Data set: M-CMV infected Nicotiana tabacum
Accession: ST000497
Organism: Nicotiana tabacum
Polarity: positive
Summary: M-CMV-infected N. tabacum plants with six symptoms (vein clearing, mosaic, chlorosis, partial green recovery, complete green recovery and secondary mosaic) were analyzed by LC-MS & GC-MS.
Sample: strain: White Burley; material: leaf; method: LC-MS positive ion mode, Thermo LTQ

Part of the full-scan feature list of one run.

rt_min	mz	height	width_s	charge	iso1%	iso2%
0.66	133.1	1.6e5	2	-	-	-
0.66	225.1	1.3e5	1	-	-	-
0.66	140.0	1.1e5	2	-	-	-
0.66	172.1	9.5e4	2	-	-	-
0.66	104.0	4.7e6	2	1	6	3
0.66	147.0	1.4e6	2	-	-	-
0.66	134.0	4.5e5	1	-	-	-
0.67	90.0	1.3e5	2	-	-	-
0.67	120.0	2.8e5	2	1	7	-
0.68	148.0	2.0e6	2	1	7	-
0.68	205.1	1.5e6	4	1	10	-
0.68	357.1	3.0e5	2	1	20	6
0.68	202.0	2.1e5	3	1	20	-
0.68	188.0	1.9e5	2	-	-	-
0.68	339.2	1.6e5	2	1	15	8
0.68	375.0	1.4e5	3	-	-	-
0.68	356.3	1.4e5	2	-	-	-
0.68	334.9	9.9e4	2	1	14	-
0.69	170.1	4.9e5	3	-	-	-
0.69	84.0	2.3e5	2	-	-	-
0.69	204.2	2.2e5	3	-	-	-
0.69	187.2	1.3e5	3	-	-	-
0.69	291.1	8.5e4	2	-	-	-
0.70	176.2	7.4e4	2	-	-	-
0.70	198.0	6.9e5	3	1	9	4
0.70	169.0	4.5e5	3	-	-	-
0.70	163.0	2.7e5	4	-	-	-
0.70	246.2	9.3e4	2	-	-	-
0.70	144.9	8.7e4	3	-	-	-
0.72	118.0	6.7e5	2	1	7	-
0.72	242.1	2.1e5	2	1	14	-
0.72	136.9	1.9e5	3	-	-	-
0.73	138.1	3.2e5	2	1	10	-
0.73	179.3	1.2e5	2	-	-	-
0.73	154.1	1.1e5	3	-	-	-
0.74	374.3	2.3e5	3	-	-	-
0.74	93.0	8.5e4	4	-	-	-
0.74	132.1	8.5e4	2	-	-	-
0.75	116.0	1.1e6	2	1	7	-
0.75	416.9	1.2e5	2	1	18	-
0.75	231.0	9.7e4	2	1	11	-
0.75	150.1	7.8e4	2	-	-	-
0.76	434.1	4.5e5	3	1	17	4
0.76	193.0	3.8e5	3	1	10	-
0.76	234.1	1.8e5	1	1	25	-
0.76	86.0	9.6e5	2	1	6	-
0.77	272.1	4.5e5	2	1	11	-
0.78	98.0	2.5e5	2	1	8	-
0.78	226.1	1.8e5	3	1	14	-
0.78	286.1	4.9e5	2	1	15	3
0.79	225.0	8.4e4	2	-	-	-
0.80	210.1	2.9e6	2	1	8	2
0.80	118.0	5.0e5	2	1	8	-
0.80	274.2	1.2e5	3	1	17	5
0.81	184.1	8.5e4	2	-	-	-
0.81	131.1	4.0e5	2	1	12	-
0.81	242.1	1.9e5	5	-	-	-
0.82	175.2	8.3e4	2	-	-	-
0.83	360.1	3.1e5	2	1	16	5
0.83	174.2	2.7e5	2	-	-	-
0.83	335.1	1.1e5	2	1	19	-
0.84	255.1	9.2e5	2	1	14	3
0.85	144.0	5.6e5	2	1	8	-
0.85	179.1	1.9e5	2	-	-	-
0.86	172.1	8.2e5	2	1	10	-
0.86	150.1	2.5e5	2	-	-	-
0.86	190.1	2.1e5	2	1	10	-
0.87	330.1	1.3e5	2	1	20	-
0.88	152.0	2.7e6	3	1	5	-
0.88	84.0	1.4e6	2	1	8	-
0.88	102.0	1.2e6	2	1	7	-
0.88	321.9	2.4e5	4	1	21	7
0.88	135.0	3.3e5	3	-	-	-
0.92	136.0	4.0e6	2	1	8	-
0.93	247.3	1.1e5	2	-	-	-
0.96	146.0	5.8e5	2	1	8	-
0.96	163.1	2.5e5	11	-	-	-
0.97	118.0	2.0e6	2	1	7	1
0.97	244.1	3.2e5	2	1	12	-
0.99	515.4	4.6e5	2	1	28	7
0.99	242.1	3.1e5	2	1	9	-
0.99	130.0	2.5e5	2	1	10	-
1.00	256.1	4.3e5	2	1	14	8
1.01	186.1	4.7e5	2	1	12	-
1.04	244.2	1.2e5	2	-	-	-
1.06	132.0	3.1e5	2	-	-	-
1.07	168.0	3.2e5	2	-	-	-
1.09	170.1	7.7e6	2	1	9	1
1.09	339.1	5.1e5	2	1	17	4
1.11	149.1	2.7e6	2	1	10	-
1.11	296.8	1.4e5	2	1	17	-
1.11	102.2	5.5e5	2	1	6	-
1.11	515.4	4.9e5	2	1	29	7
1.12	240.2	4.4e5	2	1	17	-
1.13	153.1	2.3e7	2	1	6	4
1.13	304.8	9.5e5	2	1	14	13
1.13	304.1	2.7e5	2	-	-	-
1.14	150.1	3.0e5	2	-	-	-
1.14	142.2	1.4e5	2	1	19	-
1.15	279.2	2.4e5	2	1	19	-
1.16	341.2	2.3e5	2	1	21	3
1.16	179.0	2.2e5	1	1	18	-
1.16	114.2	8.7e4	2	-	-	-
1.17	163.1	9.7e7	2	1	10	1
1.17	195.2	1.1e5	2	-	-	-
1.17	363.0	9.6e4	6	1	26	-
1.17	324.8	4.3e6	2	1	23	2
1.17	323.6	3.2e5	2	-	-	-
1.17	314.1	9.8e4	3	-	-	-
1.17	360.3	9.3e4	4	-	-	-
1.20	222.0	2.1e5	4	1	14	-
1.21	438.0	1.4e5	6	-	-	-
1.21	341.3	7.8e4	2	-	-	-
1.22	93.0	5.6e5	4	-	-	-
1.22	515.4	1.3e5	2	1	23	-
1.24	361.0	2.1e5	6	1	38	-
1.26	96.2	9.7e4	1	-	-	-
1.26	210.0	2.2e6	6	1	7	2
1.26	193.0	1.2e5	6	-	-	-
1.26	401.6	1.1e5	5	1	16	6
1.26	110.8	8.2e4	7	1	9	-
1.27	172.1	7.8e4	2	-	-	-
1.28	515.4	1.2e6	2	1	28	7
1.28	222.0	1.9e5	3	-	-	-
1.28	258.2	1.0e5	2	-	-	-
1.28	316.1	8.9e4	3	1	13	5
1.28	401.2	7.5e4	3	-	-	-
1.29	202.2	1.6e6	2	1	14	-
1.30	159.1	8.8e4	22	-	-	-
1.32	179.1	6.7e5	1	1	15	-
1.32	124.0	3.5e5	2	1	8	-
1.32	357.2	1.4e5	1	1	20	12
1.32	341.0	9.3e4	1	1	18	-
1.32	332.3	2.0e5	2	1	21	-
1.32	147.0	8.9e4	2	-	-	-
1.32	338.8	7.9e4	2	-	-	-
1.33	161.1	8.6e6	2	1	12	-
1.33	320.7	2.0e5	2	1	29	-
1.34	515.4	8.3e5	2	1	24	6
1.35	324.9	8.3e4	2	-	-	-
1.37	186.1	6.1e6	2	1	9	2
1.37	371.0	7.9e5	2	1	24	5
1.37	138.0	2.4e6	2	1	9	1
1.37	367.0	1.5e5	2	1	26	7
1.37	323.1	9.0e4	2	-	-	-
1.38	182.1	7.8e5	2	1	11	4
1.38	429.9	1.5e5	1	-	-	-
1.39	245.0	5.6e5	2	1	14	-
1.40	142.1	3.1e5	1	1	12	-
1.41	330.2	1.1e5	2	1	21	-
1.41	256.1	4.8e5	2	1	9	4
1.42	136.1	1.5e5	2	-	-	-
1.42	324.8	9.1e4	3	1	20	-
1.44	226.1	1.2e5	2	1	17	-
1.45	205.0	2.3e5	2	1	12	-
1.45	168.1	1.9e5	2	-	-	-
1.45	286.1	8.4e4	2	1	20	-
1.47	176.1	1.9e5	2	1	21	-
1.48	166.0	1.8e5	2	-	-	-
1.49	132.1	1.9e6	2	1	8	-
1.50	268.2	1.1e5	2	-	-	-
1.51	95.8	2.2e5	3	-	-	-
1.52	346.2	7.6e4	2	1	22	-
1.53	348.3	8.6e4	2	1	19	-
1.54	135.0	3.2e7	2	1	7	1
1.54	268.9	1.6e6	2	1	11	1
1.54	412.9	8.0e4	2	1	34	-
1.55	132.1	2.1e6	2	1	8	-
1.55	268.3	4.1e5	2	-	-	-
1.55	265.9	2.1e5	2	-	-	-
1.56	284.1	5.5e5	2	1	13	-
1.58	168.0	3.7e5	2	-	-	-
1.60	126.1	1.6e5	2	1	15	-
1.60	210.0	8.4e4	20	-	-	-
1.65	169.1	3.2e5	2	1	11	-
1.67	88.1	1.1e5	2	-	-	-
1.68	270.0	3.4e5	2	1	13	6
1.70	328.1	9.0e4	1	1	18	11
1.71	168.0	1.8e5	2	-	-	-
1.73	88.0	1.2e7	2	1	6	-
1.73	211.0	1.1e5	2	-	-	-
1.75	322.3	8.0e4	2	1	24	-
1.76	443.4	7.9e4	2	1	29	13
1.77	270.1	5.8e5	1	1	11	3
1.77	282.1	3.7e5	3	1	13	-
1.81	128.1	8.3e4	2	-	-	-
1.82	220.1	8.6e5	2	1	11	6
1.82	439.0	8.2e4	1	1	23	23
1.85	95.5	1.9e5	7	-	-	-
1.87	185.1	9.5e4	2	-	-	-
1.90	174.2	7.0e6	1	1	12	1
1.90	173.3	4.5e6	1	-	-	-
1.90	346.1	4.5e5	1	-	-	-
1.90	347.1	3.6e5	1	1	23	2
1.90	345.1	3.0e5	1	-	-	-
1.90	343.3	1.0e5	3	-	-	-
1.90	195.2	8.0e4	2	-	-	-
1.91	172.2	2.9e6	1	-	-	-
1.91	171.2	8.8e5	1	-	-	-
1.91	344.1	2.2e5	2	-	-	-
1.91	195.9	1.4e5	21	-	-	-
1.92	243.3	2.3e5	2	-	-	-
1.92	251.2	1.4e5	1	1	14	-
1.93	166.0	1.2e7	2	1	10	1
1.93	330.9	1.1e6	1	1	17	-
1.93	188.0	1.1e5	2	1	18	-
1.93	96.1	6.7e5	14	-	-	-
1.95	100.0	9.1e4	2	-	-	-
1.98	95.6	2.1e5	5	-	-	-
2.00	334.1	7.6e4	2	1	19	-
2.01	121.9	1.1e7	2	1	9	1
2.01	243.0	1.9e5	2	1	22	-
2.01	194.9	8.7e4	3	-	-	-
2.01	400.1	8.1e4	3	1	33	14
2.02	348.1	9.3e4	3	1	20	-
2.04	212.1	1.1e5	3	-	-	-
2.06	184.1	1.6e5	2	-	-	-
2.07	178.1	1.0e5	6	-	-	-
2.08	316.3	1.9e5	2	1	15	6
2.09	220.1	8.6e5	2	1	11	-
2.09	461.0	1.3e5	1	1	20	7
2.09	242.1	1.1e5	2	-	-	-
2.11	265.2	2.2e5	2	1	21	-
2.14	250.2	2.8e5	2	1	23	28
2.16	448.3	2.2e5	2	1	26	3
2.16	229.0	9.2e4	2	-	-	-
2.22	319.2	2.6e5	2	1	15	2
2.23	96.0	8.3e5	7	-	-	-
2.23	298.1	7.4e4	2	1	21	-
2.24	300.5	1.0e5	2	1	31	-
2.24	387.1	2.1e5	1	1	19	8
2.25	161.0	1.8e5	2	1	20	-
2.26	210.1	1.1e7	2	1	12	2
2.26	419.2	1.9e6	2	1	25	6
2.26	418.3	4.4e5	2	-	-	-
2.26	232.2	1.0e5	2	1	19	-
2.28	414.1	7.7e4	2	1	27	15
2.28	204.4	1.1e5	3	-	-	-
2.29	205.1	1.6e6	2	1	14	-
2.30	284.1	7.7e4	2	-	-	-
2.31	316.3	4.8e5	2	1	17	3
2.31	256.1	1.7e5	2	1	13	-
2.33	545.1	4.6e5	2	1	21	6
2.35	95.9	6.4e5	4	-	-	-
2.35	387.1	2.9e5	2	1	22	5
2.35	194.0	1.6e5	2	-	-	-
2.35	295.2	9.1e4	3	-	-	-
2.36	102.0	9.5e4	38	-	-	-
2.36	300.3	1.1e5	2	-	-	-
2.38	130.1	1.0e6	2	1	9	-
2.38	318.1	1.9e5	3	1	16	-
2.41	190.1	1.5e5	2	1	14	-
2.42	482.5	1.2e5	2	1	26	8
2.43	174.2	1.1e5	2	1	18	-
2.44	442.2	8.6e4	2	1	13	-
2.47	295.0	1.1e5	5	-	-	-
2.48	371.9	5.6e5	2	1	17	4
2.48	355.0	2.1e5	2	1	13	5
2.50	308.2	1.0e5	2	1	24	-
2.52	114.0	7.6e5	2	1	8	-
2.54	371.9	1.4e5	2	-	-	-
2.54	300.2	1.4e5	2	-	-	-
2.56	318.0	2.2e5	2	1	16	4
2.56	470.4	1.2e5	2	1	35	-
2.56	181.1	9.2e4	4	-	-	-
2.60	470.4	1.1e5	2	-	-	-
2.61	355.0	9.9e4	2	1	20	-
2.62	197.1	1.1e6	2	-	-	-
2.62	198.1	3.7e5	2	1	19	-
2.62	195.9	1.7e5	9	-	-	-
2.62	214.0	1.3e5	2	-	-	-
2.62	404.1	2.7e5	2	1	22	-
2.62	409.2	9.6e4	2	1	21	-
2.63	472.5	7.7e4	2	1	39	-
2.64	170.1	1.1e6	2	1	12	-
2.64	187.0	8.3e5	2	1	12	-
2.64	191.1	5.0e5	2	-	-	-
2.64	359.1	3.6e5	2	-	-	-
2.64	360.1	2.0e5	2	1	29	7
2.64	192.1	1.7e5	2	1	13	-
2.64	358.3	9.3e4	2	-	-	-
2.64	337.1	8.5e4	2	1	35	22
2.65	169.1	3.6e6	2	-	-	-
2.65	186.0	3.2e6	2	-	-	-
2.65	168.2	4.8e5	2	-	-	-
2.65	254.1	1.8e5	2	1	10	-
2.65	353.0	2.4e5	2	1	25	-
2.65	375.1	2.0e5	2	1	28	-
2.65	351.9	8.8e4	2	-	-	-
2.66	385.6	3.2e5	2	-	-	-
2.67	185.1	1.1e7	2	-	-	-
2.67	369.0	4.0e6	2	1	18	3
2.67	201.9	4.0e6	2	1	10	-
2.67	470.4	1.0e6	2	1	22	-
2.67	391.1	9.4e5	2	1	20	5
2.67	207.1	7.9e5	2	1	11	-
2.67	623.1	2.4e5	2	-	-	-
2.67	384.6	1.9e5	2	-	-	-
2.67	82.8	8.3e4	10	-	-	-
2.68	368.1	4.7e5	2	-	-	-
2.68	390.2	1.6e5	2	-	-	-
2.68	291.1	1.1e5	2	1	21	-
2.70	195.9	1.2e5	5	-	-	-
2.70	163.1	7.8e5	6	1	13	4
2.72	344.3	1.1e5	2	1	15	14
2.73	347.3	1.1e5	2	-	-	-
2.75	204.1	1.4e5	4	-	-	-
2.76	95.6	3.6e5	9	-	-	-
2.78	200.1	3.5e7	2	1	11	30
2.78	400.9	8.1e5	2	1	16	-
2.78	400.1	5.2e5	2	-	-	-
2.78	398.3	3.6e5	2	-	-	-
2.78	222.1	1.8e5	2	1	13	-
2.78	477.9	1.1e5	2	1	27	-
2.78	231.0	9.6e4	2	-	-	-
2.78	851.8	7.5e4	3	-	-	-
2.79	399.0	1.1e6	2	-	-	-
2.79	224.1	8.6e4	3	-	-	-
2.82	411.4	1.8e5	2	1	25	-
2.82	407.1	9.0e4	2	1	25	-
2.83	370.1	1.0e5	2	1	23	26
2.83	430.4	1.0e5	2	1	35	-
2.84	96.1	9.8e5	6	-	-	-
2.84	169.0	3.3e5	3	-	-	-
2.84	266.0	1.4e5	2	1	14	-
2.84	312.1	9.6e4	2	-	-	-
2.85	252.1	9.4e4	2	1	20	14
2.86	420.3	1.3e5	2	1	18	-
2.87	188.1	1.1e5	2	-	-	-
2.88	288.2	5.6e5	2	1	18	4
2.88	293.2	9.6e4	2	1	24	-
2.89	388.3	1.3e5	2	1	41	19
2.89	440.2	8.2e4	2	1	29	12
2.89	204.0	2.6e5	2	-	-	-
2.89	388.2	1.1e5	4	-	-	-
2.90	222.1	8.7e4	2	-	-	-
2.91	484.5	2.2e5	2	1	28	7
2.91	700.1	1.9e5	2	1	31	8
2.91	312.1	1.4e5	2	1	20	16
2.94	445.3	1.0e5	2	1	26	14
2.94	423.1	1.0e5	2	1	20	-
2.95	404.2	7.8e4	2	1	23	-
2.97	377.3	3.7e5	2	1	20	4
2.97	124.0	1.1e5	2	-	-	-
2.99	488.9	3.5e5	2	1	30	-
2.99	246.0	1.0e7	2	1	8	1
2.99	244.1	9.7e6	2	1	8	-
2.99	490.7	3.2e5	2	-	-	-
2.99	486.8	2.4e5	2	-	-	-
2.99	268.1	9.7e4	2	1	20	-
2.99	266.1	9.5e4	2	1	17	-
2.99	275.3	7.9e4	2	-	-	-
3.00	488.2	1.2e5	4	-	-	-
3.00	406.3	8.8e4	10	-	-	-
3.01	387.0	1.3e5	2	1	21	-
3.01	409.3	9.6e4	2	1	33	-
3.03	198.1	2.1e5	2	-	-	-
3.03	214.1	1.5e5	3	-	-	-
3.03	219.1	1.1e5	2	-	-	-
3.03	197.1	7.0e5	2	-	-	-
3.03	196.1	6.1e5	3	-	-	-
3.03	212.9	1.7e5	2	-	-	-
3.03	432.3	1.2e5	2	1	23	-
3.03	218.1	9.5e4	2	-	-	-
3.03	519.2	8.6e4	2	1	25	-
3.05	406.0	1.3e6	2	1	17	3
3.05	411.3	2.0e5	2	1	28	-
3.05	209.2	9.8e4	2	-	-	-
3.08	370.2	1.2e5	2	1	15	7
3.09	96.2	1.4e6	3	-	-	-
3.10	401.1	1.3e5	7	-	-	-
3.12	182.1	9.7e4	2	-	-	-
3.13	423.3	1.1e5	2	1	18	-
3.15	201.2	1.0e5	2	-	-	-
3.16	537.1	4.2e5	2	1	15	7
3.16	538.2	1.1e5	2	1	26	-
3.16	476.5	9.8e4	2	1	24	10
3.16	559.4	9.5e4	2	1	36	16
3.17	432.1	7.9e4	2	1	23	-
3.19	193.1	2.8e5	2	1	15	-
3.19	210.0	9.0e4	3	-	-	-
3.20	688.3	1.9e5	2	1	38	11
3.22	234.1	9.7e6	2	1	11	2
3.22	239.1	3.6e5	3	1	14	-
3.22	726.4	1.7e5	2	1	37	11
3.22	448.8	1.3e5	1	-	-	-
3.22	704.2	1.5e6	2	1	35	9
3.22	217.2	1.2e6	2	1	11	-
3.22	455.1	6.1e5	2	1	22	5
3.22	449.8	5.4e5	2	1	8	4
3.22	451.2	1.1e5	3	1	22	-
3.22	139.1	8.4e4	2	-	-	-
3.25	188.1	3.7e5	2	1	18	-
3.25	205.1	1.4e5	2	-	-	-
3.25	210.1	1.3e5	2	1	21	-
3.25	204.3	8.2e4	2	-	-	-
3.26	96.7	4.0e6	172	-	-	-
3.26	266.1	4.6e5	2	1	15	-
3.26	492.1	1.1e5	2	1	22	9
3.26	271.2	8.9e4	2	-	-	-
